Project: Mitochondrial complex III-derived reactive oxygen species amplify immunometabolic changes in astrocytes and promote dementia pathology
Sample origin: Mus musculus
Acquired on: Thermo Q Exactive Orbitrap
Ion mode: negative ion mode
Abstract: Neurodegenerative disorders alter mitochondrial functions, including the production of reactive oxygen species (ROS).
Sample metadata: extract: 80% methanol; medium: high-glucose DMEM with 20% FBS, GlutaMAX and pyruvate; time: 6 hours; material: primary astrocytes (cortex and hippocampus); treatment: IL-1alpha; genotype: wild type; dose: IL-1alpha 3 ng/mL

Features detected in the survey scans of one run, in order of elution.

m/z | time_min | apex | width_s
292.923 | 15.02 | 1.2e5 | 61
418.877 | 15.02 | 4.0e4 | 49
304.060 | 15.04 | 4.3e4 | 14
175.025 | 15.06 | 8.6e4 | 14
334.879 | 15.06 | 6.4e4 | 44
258.926 | 15.06 | 4.6e4 | 48
276.937 | 15.08 | 2.0e5 | 59
336.887 | 15.08 | 1.2e5 | 78
434.851 | 15.08 | 9.5e4 | 82
205.035 | 15.08 | 7.7e4 | 17
396.895 | 15.08 | 6.9e4 | 52
88.004 | 15.11 | 5.1e5 | 164
114.936 | 15.11 | 5.4e4 | 208
380.922 | 15.11 | 4.6e4 | 43
178.960 | 15.13 | 1.1e5 | 64
298.931 | 15.13 | 9.0e4 | 54
338.048 | 15.13 | 4.6e4 | 26
456.833 | 15.13 | 4.1e4 | 58
304.187 | 15.15 | 5.9e4 | 23
358.940 | 15.15 | 4.7e4 | 44
434.864 | 15.15 | 4.2e4 | 71
422.087 | 15.17 | 3.9e5 | 14
244.997 | 15.17 | 7.8e4 | 16
342.966 | 15.17 | 6.3e4 | 44
298.919 | 15.21 | 1.0e5 | 50
432.970 | 15.21 | 9.4e4 | 17
238.981 | 15.24 | 3.0e5 | 66
370.020 | 15.24 | 1.3e5 | 17
276.895 | 15.24 | 5.5e4 | 78
215.981 | 15.24 | 4.8e4 | 17
176.936 | 15.26 | 5.1e5 | 85
320.971 | 15.26 | 4.3e4 | 53
175.946 | 15.28 | 5.9e4 | 44
314.880 | 15.30 | 7.3e4 | 31
236.902 | 15.30 | 7.0e4 | 40
410.880 | 15.30 | 5.8e4 | 88
254.913 | 15.32 | 3.8e5 | 47
216.981 | 15.34 | 5.6e5 | 17
264.952 | 15.37 | 1.1e5 | 80
464.097 | 15.37 | 9.4e4 | 14
320.461 | 15.37 | 8.5e4 | 17
739.906 | 15.37 | 4.3e4 | 18
301.483 | 15.39 | 5.9e5 | 18
521.983 | 15.39 | 4.3e5 | 19
641.928 | 15.39 | 1.4e5 | 18
274.872 | 15.39 | 1.2e5 | 31
302.482 | 15.39 | 8.7e4 | 18
154.965 | 15.39 | 8.5e4 | 22
663.911 | 15.39 | 7.1e4 | 18
603.974 | 15.41 | 3.4e5 | 18
252.924 | 15.41 | 2.8e5 | 41
323.146 | 15.41 | 1.5e5 | 22
234.913 | 15.41 | 1.4e5 | 39
272.471 | 15.41 | 1.1e5 | 18
625.956 | 15.41 | 5.7e4 | 16
156.998 | 15.43 | 5.2e4 | 285
761.888 | 15.43 | 4.3e4 | 17
442.017 | 15.45 | 9.5e4 | 18
522.986 | 15.45 | 5.2e4 | 19
543.948 | 15.45 | 4.2e4 | 13
262.039 | 15.47 | 4.4e4 | 14
95.976 | 15.52 | 1.1e5 | 152
330.901 | 15.52 | 7.5e4 | 35
312.891 | 15.54 | 8.9e4 | 37
242.873 | 15.64 | 6.9e4 | 15
240.871 | 15.67 | 1.4e5 | 19
162.893 | 15.67 | 5.5e4 | 20
239.871 | 15.67 | 5.4e4 | 18
236.870 | 15.67 | 5.3e4 | 20
238.870 | 15.69 | 1.0e5 | 19
237.871 | 15.69 | 1.0e5 | 18
234.872 | 15.69 | 9.2e4 | 15
385.015 | 15.69 | 8.9e4 | 25
482.980 | 15.69 | 4.9e4 | 29
460.998 | 15.71 | 4.6e4 | 28
287.110 | 15.73 | 3.1e5 | 27
325.065 | 15.73 | 1.7e5 | 30
243.075 | 15.73 | 1.3e5 | 28
373.194 | 15.73 | 6.9e4 | 16
347.060 | 15.73 | 6.7e4 | 27
289.511 | 15.73 | 5.2e4 | 14
239.140 | 15.73 | 4.2e4 | 151
319.063 | 15.75 | 2.1e5 | 29
601.011 | 15.75 | 1.5e5 | 14
411.150 | 15.75 | 5.9e4 | 20
306.076 | 15.77 | 4.2e5 | 106
265.057 | 15.77 | 3.6e5 | 25
289.010 | 15.77 | 3.1e5 | 15
248.023 | 15.77 | 2.4e5 | 23
402.995 | 15.77 | 1.7e5 | 16
227.101 | 15.77 | 1.7e5 | 28
363.021 | 15.77 | 1.3e5 | 24
146.046 | 15.77 | 1.2e5 | 102
175.025 | 15.77 | 1.1e5 | 18
132.030 | 15.77 | 1.0e5 | 101
698.983 | 15.77 | 7.1e4 | 14
185.090 | 15.77 | 6.4e4 | 23
204.033 | 15.79 | 1.4e5 | 24
146.095 | 15.79 | 8.4e4 | 23
313.186 | 15.79 | 7.6e4 | 24
369.113 | 15.79 | 7.5e4 | 27
203.056 | 15.79 | 5.4e4 | 37
126.056 | 15.79 | 5.4e4 | 124
445.024 | 15.79 | 4.1e4 | 30
145.092 | 15.81 | 7.4e4 | 21
145.093 | 15.81 | 5.6e4 | 8
191.012 | 15.83 | 5.4e4 | 16
407.068 | 15.88 | 4.9e4 | 30
241.086 | 15.94 | 5.5e4 | 33
96.972 | 15.94 | 4.2e4 | 37
233.030 | 15.98 | 1.3e5 | 15
145.014 | 15.98 | 9.0e4 | 22
135.031 | 16.02 | 4.1e4 | 14
413.022 | 16.17 | 5.9e4 | 36
543.169 | 16.19 | 6.0e4 | 19
210.931 | 16.21 | 1.7e5 | 66
237.124 | 16.24 | 1.1e5 | 157
94.981 | 16.24 | 1.0e5 | 294
209.081 | 16.24 | 8.5e4 | 22
337.110 | 16.24 | 7.5e4 | 30
489.001 | 16.24 | 4.6e4 | 29
271.081 | 16.26 | 5.1e5 | 28
208.934 | 16.26 | 4.1e5 | 67
235.953 | 16.26 | 2.4e5 | 58
174.102 | 16.26 | 1.4e5 | 23
391.039 | 16.26 | 1.3e5 | 29
445.193 | 16.26 | 1.3e5 | 19
232.979 | 16.26 | 1.2e5 | 56
313.931 | 16.26 | 6.6e4 | 54
286.912 | 16.26 | 6.2e4 | 65
467.175 | 16.26 | 5.7e4 | 19
429.206 | 16.26 | 4.8e4 | 16
231.063 | 16.26 | 4.5e4 | 27
256.111 | 16.26 | 4.5e4 | 28
619.304 | 16.26 | 4.2e4 | 14
293.063 | 16.28 | 3.5e5 | 28
347.216 | 16.28 | 1.6e5 | 19
369.198 | 16.28 | 1.5e5 | 18
173.957 | 16.28 | 7.7e4 | 59
232.924 | 16.28 | 5.0e4 | 47
154.062 | 16.30 | 7.7e4 | 75
369.058 | 16.30 | 7.1e4 | 29
473.030 | 16.30 | 4.2e4 | 30
255.107 | 16.32 | 5.0e5 | 29
315.116 | 16.32 | 2.0e5 | 27
353.072 | 16.32 | 1.4e5 | 29
397.119 | 16.32 | 8.4e4 | 28
156.078 | 16.32 | 8.2e4 | 25
375.066 | 16.32 | 7.9e4 | 30
467.034 | 16.32 | 4.3e4 | 30
174.954 | 16.36 | 5.3e4 | 55
435.074 | 16.36 | 4.4e4 | 33
112.015 | 16.40 | 9.1e4 | 14
209.934 | 16.40 | 5.0e4 | 67
156.001 | 16.53 | 7.9e4 | 289
269.941 | 16.62 | 5.7e4 | 32
304.067 | 16.64 | 3.9e4 | 13
187.120 | 16.66 | 8.6e4 | 25
440.008 | 16.81 | 6.1e4 | 17
240.051 | 16.83 | 1.8e5 | 16
342.044 | 16.86 | 2.6e5 | 16
419.987 | 16.86 | 2.3e5 | 13
440.021 | 16.86 | 1.1e5 | 13
424.035 | 16.86 | 9.2e4 | 16
418.039 | 16.86 | 7.3e4 | 16
402.052 | 16.86 | 6.3e4 | 16
461.989 | 16.86 | 5.5e4 | 16
121.031 | 16.88 | 8.5e4 | 258
462.005 | 16.90 | 4.7e4 | 12
425.040 | 16.90 | 4.3e4 | 52
112.015 | 16.92 | 9.5e4 | 56
316.890 | 16.92 | 6.1e4 | 60
156.912 | 16.94 | 8.4e4 | 26
202.943 | 16.94 | 5.4e4 | 27
196.895 | 16.96 | 2.9e5 | 67
408.890 | 16.96 | 7.6e4 | 69
136.891 | 16.99 | 9.5e4 | 101
117.929 | 17.01 | 2.8e5 | 93
137.940 | 17.01 | 4.5e4 | 64
135.895 | 17.03 | 3.9e4 | 60
158.910 | 17.03 | 3.9e4 | 27
192.911 | 17.05 | 2.2e5 | 63
216.853 | 17.05 | 5.1e4 | 54
270.889 | 17.05 | 4.5e4 | 52
274.872 | 17.07 | 8.1e4 | 61
260.963 | 17.09 | 2.3e5 | 69
118.927 | 17.09 | 7.6e4 | 92
273.883 | 17.16 | 1.4e5 | 58
298.931 | 17.16 | 9.6e4 | 72
350.860 | 17.16 | 8.3e4 | 56
196.903 | 17.18 | 1.8e5 | 63
114.934 | 17.18 | 1.2e5 | 93
274.881 | 17.18 | 6.1e4 | 58
260.975 | 17.20 | 1.6e5 | 70
270.101 | 17.20 | 9.4e4 | 286
299.002 | 17.20 | 3.9e4 | 101
396.895 | 17.25 | 5.0e4 | 70
312.903 | 17.25 | 4.6e4 | 73
239.982 | 17.25 | 4.0e4 | 75
402.904 | 17.25 | 3.9e4 | 42
